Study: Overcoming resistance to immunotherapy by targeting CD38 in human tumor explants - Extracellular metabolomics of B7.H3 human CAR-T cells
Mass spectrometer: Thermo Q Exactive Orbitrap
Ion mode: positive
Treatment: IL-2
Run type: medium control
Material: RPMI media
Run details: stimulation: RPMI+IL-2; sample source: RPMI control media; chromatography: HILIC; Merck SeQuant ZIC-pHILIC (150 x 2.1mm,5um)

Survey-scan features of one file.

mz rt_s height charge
548.302 97 4.7e5 1
591.497 97 4.2e5 1
630.192 97 4.1e5 1
610.184 97 3.5e5 1
801.553 97 3.2e5 -
665.533 97 3.1e5 1
758.222 97 2.7e5 -
790.577 97 2.3e5 1
809.589 98 1.2e6 -
371.101 98 6.8e5 1
660.578 98 6.4e5 1
776.232 98 4.7e5 1
684.203 98 4.4e5 1
785.589 98 4.4e5 -
688.609 98 3.7e5 -
850.251 98 3.4e5 1
772.585 98 2.5e5 -
759.222 98 2.3e5 1
836.615 100 1.4e6 1
388.379 100 3.4e5 -
806.570 101 1.3e6 1
450.379 101 1.3e6 1
782.569 101 1.0e6 1
741.640 101 1.0e6 -
415.342 101 7.8e5 1
359.316 101 4.6e5 -
747.595 101 3.7e5 1
619.527 101 3.6e5 1
718.565 101 3.2e5 -
463.131 101 3.2e5 -
468.390 101 2.4e5 -
713.609 102 2.8e6 -
422.348 102 2.6e6 1
808.585 102 2.4e6 -
810.601 102 2.4e6 1
786.601 102 2.2e6 1
387.311 102 2.1e6 1
834.601 102 1.9e6 1
788.615 102 1.8e6 1
628.183 102 1.4e6 1
